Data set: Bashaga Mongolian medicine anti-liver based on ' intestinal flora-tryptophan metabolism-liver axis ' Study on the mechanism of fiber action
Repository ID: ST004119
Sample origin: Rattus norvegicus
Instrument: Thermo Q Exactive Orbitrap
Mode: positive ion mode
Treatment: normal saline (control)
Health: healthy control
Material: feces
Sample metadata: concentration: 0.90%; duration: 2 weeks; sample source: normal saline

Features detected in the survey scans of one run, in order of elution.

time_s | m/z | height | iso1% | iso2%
632 | 603.4982 | 3.6e5 | - | -
632 | 629.4402 | 3.3e5 | - | -
632 | 689.4594 | 3.0e5 | - | -
632 | 180.0222 | 2.7e5 | - | -
632 | 195.9939 | 2.7e5 | - | -
632 | 611.4276 | 2.3e5 | - | -
635 | 527.3562 | 1.1e6 | - | -
635 | 545.3827 | 1.1e6 | 37 | -
635 | 263.2372 | 8.8e5 | - | -
635 | 188.0006 | 8.4e5 | - | -
635 | 479.3136 | 8.1e5 | 52 | -
635 | 111.9848 | 7.2e5 | - | -
635 | 376.1937 | 7.0e5 | - | -
635 | 633.4711 | 6.6e5 | 35 | -
635 | 180.9900 | 6.2e5 | - | -
635 | 573.4132 | 6.1e5 | - | -
635 | 665.4963 | 6.1e5 | - | -
635 | 371.2410 | 5.6e5 | - | -
635 | 515.3539 | 5.6e5 | - | -
635 | 631.4907 | 5.6e5 | - | -
635 | 673.4644 | 4.5e5 | 63 | -
635 | 181.9885 | 4.5e5 | - | -
635 | 383.3311 | 4.3e5 | - | -
635 | 445.2779 | 4.1e5 | - | -
635 | 406.3297 | 4.0e5 | - | -
635 | 172.9566 | 3.8e5 | - | -
635 | 137.9877 | 3.5e5 | - | -
635 | 573.4517 | 3.1e5 | - | -
635 | 465.1656 | 3.0e5 | - | -
635 | 162.9072 | 2.9e5 | - | -
635 | 360.2278 | 2.7e5 | - | -
635 | 619.4569 | 2.7e5 | - | -
635 | 617.4385 | 2.6e5 | - | -
635 | 603.3645 | 2.1e5 | - | -
635 | 487.3403 | 2.0e5 | - | -
635 | 126.0666 | 1.9e5 | - | -
637 | 293.2477 | 1.3e6 | - | -
637 | 184.0840 | 1.8e5 | - | -
639 | 122.0968 | 1.1e6 | - | -
639 | 504.3067 | 9.1e5 | - | -
639 | 479.3497 | 6.9e5 | - | -
639 | 469.2930 | 5.9e5 | - | -
639 | 457.3674 | 4.9e5 | - | -
639 | 228.2325 | 4.0e5 | - | -
639 | 113.5189 | 3.2e5 | - | -
639 | 261.2216 | 2.5e5 | - | -
639 | 514.3228 | 2.3e5 | - | -
639 | 453.2618 | 2.1e5 | - | -
639 | 319.2844 | 1.7e5 | - | -
641 | 483.3662 | 1.6e6 | - | -
641 | 369.2614 | 1.5e6 | - | -
641 | 936.6830 | 1.4e6 | 61 | -
641 | 364.3057 | 9.7e5 | - | -
641 | 130.1540 | 6.3e5 | - | -
641 | 201.2352 | 6.0e5 | - | -
641 | 356.3163 | 6.0e5 | - | -
641 | 439.3579 | 5.7e5 | - | -
641 | 493.2539 | 4.0e5 | - | -
641 | 297.2424 | 3.9e5 | - | -
641 | 188.9789 | 3.7e5 | - | -
641 | 507.3675 | 3.3e5 | - | -
641 | 111.0670 | 2.8e5 | - | -
641 | 808.5776 | 2.5e5 | - | -
641 | 417.2093 | 2.3e5 | - | -
641 | 781.5289 | 2.0e5 | - | -
641 | 779.3665 | 1.9e5 | - | -
643 | 446.8324 | 8.4e5 | - | -
643 | 897.6125 | 7.5e5 | - | -
643 | 460.3011 | 7.0e5 | - | -
643 | 319.2634 | 3.4e5 | - | -
643 | 116.1438 | 2.1e5 | - | -
645 | 435.8102 | 2.0e6 | - | -
645 | 443.3522 | 1.5e6 | 27 | -
645 | 438.2879 | 6.6e5 | - | -
645 | 429.3733 | 5.4e5 | - | -
645 | 504.8085 | 5.2e5 | - | -
645 | 331.2070 | 3.6e5 | - | -
645 | 558.3848 | 3.1e5 | - | -
645 | 111.0167 | 2.1e5 | - | -
647 | 363.2895 | 1.6e6 | - | -
647 | 853.5855 | 1.5e6 | 47 | -
647 | 163.1483 | 1.0e6 | - | -
647 | 199.1695 | 9.1e5 | - | -
647 | 177.1640 | 8.6e5 | - | -
647 | 149.1328 | 8.5e5 | - | -
647 | 135.1170 | 7.7e5 | - | -
647 | 415.3573 | 7.0e5 | - | -
647 | 191.1795 | 5.7e5 | - | -
647 | 121.1015 | 5.5e5 | - | -
647 | 132.0325 | 2.9e5 | - | -
647 | 199.9756 | 2.8e5 | - | -
649 | 629.4175 | 1.4e6 | - | -
649 | 399.3625 | 1.3e6 | 28 | -
649 | 274.2742 | 6.4e5 | - | -
649 | 575.4675 | 5.6e5 | 51 | -
649 | 306.1913 | 5.5e5 | - | -
649 | 483.3453 | 3.5e5 | - | -
649 | 483.3088 | 2.9e5 | - | -
649 | 397.3470 | 2.6e5 | - | -
649 | 301.1626 | 2.5e5 | - | -
649 | 385.2565 | 2.5e5 | - | -
649 | 572.3643 | 2.3e5 | - | -
649 | 190.0503 | 2.2e5 | - | -
651 | 200.2280 | 1.7e6 | - | -
651 | 421.3101 | 1.5e6 | - | -
651 | 439.3210 | 8.2e5 | - | -
651 | 200.2502 | 6.8e5 | - | -
651 | 425.3777 | 6.3e5 | - | -
651 | 122.0716 | 4.9e5 | - | -
651 | 130.9667 | 4.3e5 | - | -
651 | 443.8081 | 3.5e5 | - | -
651 | 675.3188 | 2.6e5 | - | -
651 | 166.0979 | 2.4e5 | - | -
651 | 385.2926 | 1.9e5 | - | -
651 | 556.3119 | 1.9e5 | - | -
651 | 211.0039 | 1.7e5 | - | -
654 | 382.3319 | 3.1e5 | - | -
654 | 165.1138 | 2.4e5 | - | -
654 | 720.5255 | 2.2e5 | - | -
656 | 165.0914 | 8.9e5 | - | -
656 | 130.1641 | 8.2e5 | - | -
656 | 296.2951 | 6.4e5 | - | -
656 | 345.2044 | 5.2e5 | - | -
656 | 401.3422 | 4.9e5 | - | -
656 | 517.3715 | 3.9e5 | - | -
656 | 369.3523 | 3.7e5 | - | -
656 | 142.9914 | 3.6e5 | - | -
656 | 584.4226 | 3.1e5 | - | -
656 | 617.2784 | 2.7e5 | - | -
656 | 612.3231 | 2.4e5 | - | -
656 | 137.0251 | 2.1e5 | - | -
656 | 461.2359 | 2.0e5 | - | -
656 | 728.4057 | 1.9e5 | - | -
658 | 670.4674 | 7.6e5 | - | -
658 | 457.3662 | 3.6e5 | - | -
658 | 653.4415 | 2.3e5 | - | -
658 | 282.9106 | 2.1e5 | - | -
660 | 263.2372 | 2.1e6 | - | -
660 | 399.3260 | 9.5e5 | 26 | -
660 | 330.3004 | 8.5e5 | - | -
660 | 201.2355 | 7.1e5 | - | -
660 | 473.3994 | 5.2e5 | - | -
660 | 644.4210 | 4.9e5 | - | -
660 | 533.3277 | 4.6e5 | - | -
660 | 381.3155 | 2.3e5 | - | -
662 | 383.3424 | 1.0e6 | - | -
662 | 675.4227 | 7.2e5 | 56 | -
662 | 309.2425 | 5.1e5 | - | -
662 | 230.1402 | 4.5e5 | - | -
662 | 341.2683 | 3.9e5 | - | -
662 | 533.4206 | 3.6e5 | - | -
662 | 364.2330 | 3.5e5 | - | -
662 | 243.9419 | 2.9e5 | - | -
662 | 781.5271 | 2.8e5 | - | -
662 | 600.3884 | 1.9e5 | - | -
664 | 229.1952 | 1.8e6 | - | -
664 | 191.1796 | 1.5e6 | - | -
664 | 215.1796 | 1.4e6 | - | -
664 | 643.4908 | 1.3e6 | - | -
664 | 441.3730 | 1.1e6 | - | -
664 | 245.2262 | 1.1e6 | - | -
664 | 163.1484 | 1.1e6 | - | -
664 | 219.1745 | 1.1e6 | - | -
664 | 133.1014 | 1.0e6 | - | -
664 | 205.1953 | 9.5e5 | - | -
664 | 675.4807 | 9.3e5 | 48 | -
664 | 641.4384 | 7.2e5 | 50 | -
664 | 243.2110 | 6.6e5 | - | -
664 | 371.2405 | 6.3e5 | - | -
664 | 476.4102 | 5.9e5 | - | -
664 | 147.1170 | 5.8e5 | - | -
664 | 119.0860 | 5.4e5 | - | -
664 | 123.1171 | 5.4e5 | - | -
664 | 435.4440 | 5.0e5 | - | -
664 | 338.3056 | 3.7e5 | - | -
664 | 248.1495 | 3.6e5 | - | -
664 | 631.4544 | 3.6e5 | - | -
664 | 431.3888 | 2.9e5 | - | -
666 | 175.1484 | 1.9e6 | - | -
666 | 691.5480 | 1.9e6 | 44 | -
666 | 615.4596 | 1.6e6 | - | -
666 | 643.4549 | 1.4e6 | 41 | -
666 | 233.1901 | 1.4e6 | - | -
666 | 257.2266 | 1.3e6 | - | -
666 | 631.4908 | 1.2e6 | 35 | -
666 | 231.2110 | 1.2e6 | - | -
666 | 611.4650 | 1.1e6 | - | -
666 | 613.4443 | 1.1e6 | 53 | -
666 | 201.1640 | 1.0e6 | - | -
666 | 545.3821 | 9.1e5 | - | -
666 | 109.1018 | 7.6e5 | - | -
666 | 475.3402 | 7.3e5 | - | -
666 | 161.1327 | 7.0e5 | - | -
666 | 121.1015 | 5.6e5 | - | -
666 | 207.1748 | 5.1e5 | - | -
666 | 135.1170 | 4.7e5 | - | -
666 | 445.2775 | 3.5e5 | - | -
666 | 111.0670 | 3.2e5 | - | -
666 | 587.4286 | 2.9e5 | - | -
666 | 663.4800 | 2.5e5 | - | -
668 | 369.2978 | 1.1e6 | - | -
668 | 408.3687 | 9.8e5 | - | -
668 | 429.3366 | 8.2e5 | - | -
668 | 347.3158 | 8.0e5 | - | -
668 | 661.4062 | 6.6e5 | - | -
668 | 427.3209 | 3.5e5 | - | -
671 | 445.3314 | 1.6e6 | - | -
671 | 554.1764 | 1.0e6 | - | -
671 | 130.1639 | 8.7e5 | - | -
671 | 431.3518 | 6.5e5 | - | -
671 | 382.2436 | 3.1e5 | - | -
671 | 557.4457 | 3.1e5 | - | -
671 | 489.3561 | 2.1e5 | - | -
673 | 371.1012 | 1.3e6 | - | -
673 | 125.0906 | 4.7e5 | - | -
673 | 101.0715 | 3.0e5 | - | -
673 | 485.3242 | 2.9e5 | - | -
673 | 629.4393 | 2.5e5 | - | -
673 | 779.3668 | 2.2e5 | - | -
673 | 573.4506 | 2.0e5 | - | -
675 | 396.3477 | 7.7e5 | - | -
675 | 330.2640 | 7.3e5 | - | -
675 | 520.5095 | 4.9e5 | 50 | -
675 | 571.3978 | 4.8e5 | - | -
675 | 277.2165 | 4.8e5 | - | -
675 | 538.5198 | 4.4e5 | - | -
675 | 673.4658 | 4.1e5 | - | -
675 | 301.1259 | 3.3e5 | - | -
675 | 243.0841 | 3.1e5 | - | -
675 | 288.2169 | 2.6e5 | - | -
675 | 257.1150 | 2.1e5 | - | -
675 | 359.1676 | 2.1e5 | - | -
675 | 635.4864 | 1.9e5 | - | -
675 | 639.4222 | 1.7e5 | - | -
677 | 354.3366 | 9.4e5 | - | -
677 | 354.3005 | 6.6e5 | - | -
677 | 311.2582 | 4.3e5 | - | -
677 | 457.3308 | 2.9e5 | - | -
677 | 185.9891 | 2.7e5 | - | -
677 | 235.1696 | 1.8e5 | - | -
677 | 190.0502 | 1.4e5 | - | -
679 | 297.2424 | 5.6e5 | - | -
679 | 642.5302 | 5.4e5 | - | -
681 | 313.2526 | 1.5e6 | - | -
681 | 421.3680 | 1.1e6 | - | -
681 | 177.1639 | 1.1e6 | - | -
681 | 163.1483 | 4.5e5 | - | -
681 | 468.3539 | 4.2e5 | - | -
681 | 547.3976 | 3.9e5 | - | -
681 | 606.5093 | 2.6e5 | - | -
681 | 639.4593 | 1.7e5 | - | -
683 | 378.3368 | 2.1e6 | - | -
683 | 413.3416 | 1.8e6 | - | -
683 | 219.1745 | 1.2e6 | - | -
683 | 384.3473 | 1.2e6 | 25 | -
683 | 259.2058 | 1.1e6 | - | -
683 | 483.3825 | 1.0e6 | - | -
683 | 391.3357 | 9.6e5 | - | -
683 | 453.3343 | 8.3e5 | - | -
683 | 175.1484 | 7.1e5 | - | -
683 | 601.4444 | 3.4e5 | - | -
683 | 205.1590 | 3.3e5 | - | -
683 | 132.1021 | 1.9e5 | - | -
686 | 440.3263 | 1.0e6 | 38 | -
686 | 380.2097 | 9.4e5 | - | -
686 | 591.4609 | 8.5e5 | - | -
686 | 110.5207 | 5.7e5 | - | -
686 | 629.4750 | 5.5e5 | - | -
686 | 110.5190 | 5.4e5 | - | -
686 | 397.3469 | 5.3e5 | - | -
686 | 612.4682 | 5.0e5 | - | -
686 | 454.3378 | 4.2e5 | - | -
686 | 442.1253 | 3.3e5 | - | -
686 | 625.4813 | 3.0e5 | - | -
686 | 224.0119 | 2.9e5 | - | -
686 | 621.4706 | 2.9e5 | - | -
686 | 432.7692 | 2.8e5 | - | -
686 | 671.4498 | 2.4e5 | - | -
686 | 606.5434 | 2.0e5 | - | -
686 | 663.3559 | 1.9e5 | - | -
686 | 689.4945 | 1.8e5 | - | -
686 | 693.3301 | 1.5e5 | - | -
688 | 469.3293 | 1.3e6 | 28 | -
688 | 429.3368 | 1.1e6 | - | -
688 | 479.3501 | 8.7e5 | - | -
688 | 455.3139 | 5.7e5 | - | -
688 | 340.2848 | 4.8e5 | - | -
688 | 382.2052 | 3.2e5 | - | -
688 | 559.3975 | 3.2e5 | - | -
688 | 393.2982 | 3.2e5 | - | -
688 | 490.3897 | 2.7e5 | - | -
688 | 398.1739 | 2.3e5 | - | -
688 | 640.5140 | 2.3e5 | - | -
688 | 507.3674 | 1.7e5 | - | -
688 | 303.2725 | 1.6e5 | - | -
688 | 146.1541 | 1.4e5 | - | -
690 | 439.3578 | 9.8e5 | - | -
690 | 201.2357 | 8.5e5 | - | -
690 | 625.5042 | 7.6e5 | - | -
690 | 573.4133 | 7.1e5 | 38 | -
690 | 587.4098 | 7.1e5 | 48 | -
690 | 385.3832 | 6.5e5 | - | -
690 | 357.1474 | 4.9e5 | - | -
690 | 684.2028 | 2.7e5 | - | -
690 | 360.8575 | 2.2e5 | - | -
690 | 572.3650 | 2.1e5 | - | -
690 | 355.2458 | 1.9e5 | - | -
690 | 758.6143 | 1.8e5 | - | -
690 | 617.2780 | 1.7e5 | - | -
690 | 851.2518 | 1.5e5 | - | -
692 | 645.4123 | 1.4e6 | 50 | -
692 | 443.3524 | 1.4e6 | 25 | -
692 | 483.3450 | 1.2e6 | - | -
692 | 200.2529 | 4.7e5 | - | -
692 | 412.2331 | 4.5e5 | - | -
692 | 733.5497 | 4.4e5 | - | -
692 | 354.1912 | 4.2e5 | - | -
692 | 605.4768 | 3.5e5 | - | -
692 | 670.5257 | 3.5e5 | - | -
692 | 584.5613 | 3.4e5 | - | -
692 | 403.7478 | 2.4e5 | - | -
692 | 545.3230 | 2.1e5 | - | -
692 | 657.4339 | 2.0e5 | - | -
692 | 179.0640 | 1.8e5 | - | -
692 | 385.2930 | 1.6e5 | - | -
692 | 200.2581 | 1.5e5 | - | -
694 | 593.4777 | 3.5e5 | - | -
694 | 498.2702 | 3.3e5 | - | -
694 | 728.4067 | 2.1e5 | - | -
694 | 217.1051 | 1.9e5 | - | -
696 | 130.1542 | 9.0e5 | - | -
696 | 447.3472 | 7.9e5 | 39 | -
696 | 415.3576 | 4.5e5 | - | -
696 | 471.2997 | 3.8e5 | - | -
696 | 369.3514 | 2.8e5 | - | -
696 | 200.2196 | 2.7e5 | - | -
696 | 833.4797 | 2.3e5 | - | -
696 | 279.1593 | 1.9e5 | - | -
696 | 357.2790 | 1.8e5 | - | -
696 | 410.3122 | 1.6e5 | - | -
698 | 383.3675 | 6.6e5 | 35 | -
698 | 112.5200 | 4.9e5 | - | -
698 | 324.2018 | 4.2e5 | - | -
698 | 440.2860 | 3.0e5 | - | -
698 | 763.5687 | 3.0e5 | 63 | -
698 | 158.0967 | 2.1e5 | - | -
701 | 123.0795 | 1.8e6 | - | -
701 | 617.4756 | 1.6e6 | 43 | -
701 | 279.2322 | 1.4e6 | 24 | -
701 | 417.3003 | 1.4e6 | 28 | -
701 | 441.3733 | 8.0e5 | 25 | -
701 | 334.3107 | 7.3e5 | - | -
701 | 281.2478 | 4.3e5 | - | -
701 | 439.3201 | 3.5e5 | - | -
701 | 512.3800 | 2.8e5 | - | -
701 | 499.3397 | 2.5e5 | - | -
701 | 200.2156 | 2.4e5 | - | -
701 | 125.0713 | 2.0e5 | - | -
701 | 853.8816 | 1.5e5 | - | -
701 | 111.9848 | 1.4e5 | - | -
703 | 393.3517 | 8.7e5 | - | -
703 | 217.1956 | 5.8e5 | - | -
703 | 577.4826 | 2.6e5 | - | -
703 | 476.4105 | 2.0e5 | - | -
703 | 182.0093 | 1.8e5 | - | -
703 | 200.2618 | 1.7e5 | - | -
703 | 202.2384 | 1.4e5 | - | -
705 | 116.1074 | 4.5e5 | - | -
705 | 358.2954 | 1.7e5 | - | -
707 | 425.3782 | 1.7e6 | 36 | -
707 | 162.1126 | 4.0e5 | - | -
707 | 603.4615 | 2.4e5 | - | -
707 | 172.1527 | 2.1e5 | - | -
707 | 325.9375 | 1.6e5 | - | -
709 | 287.2735 | 3.9e5 | - | -
709 | 199.1807 | 3.9e5 | - | -
709 | 461.3627 | 1.9e5 | - | -
709 | 205.0863 | 1.7e5 | - | -
711 | 432.3603 | 2.1e6 | - | -
711 | 627.4604 | 1.8e6 | 42 | -
711 | 401.3419 | 1.7e6 | - | -
711 | 454.3419 | 1.7e6 | 41 | -
711 | 399.3990 | 1.5e6 | 31 | -
711 | 413.3417 | 1.3e6 | - | -
711 | 469.3295 | 1.1e6 | 35 | -
711 | 616.4631 | 7.3e5 | - | -
711 | 631.4903 | 7.2e5 | - | -
711 | 414.3485 | 6.6e5 | - | -
711 | 603.4983 | 6.3e5 | 54 | -
711 | 600.4151 | 5.3e5 | - | -
711 | 619.4926 | 4.9e5 | - | -
711 | 631.3590 | 4.4e5 | - | -
711 | 440.2282 | 4.0e5 | - | -
711 | 588.4705 | 3.8e5 | - | -
711 | 777.5755 | 3.8e5 | - | -
711 | 642.4782 | 3.7e5 | - | -
711 | 573.3175 | 3.6e5 | - | -
711 | 620.4919 | 3.5e5 | - | -
711 | 611.1857 | 3.4e5 | - | -
711 | 701.4817 | 3.1e5 | - | -
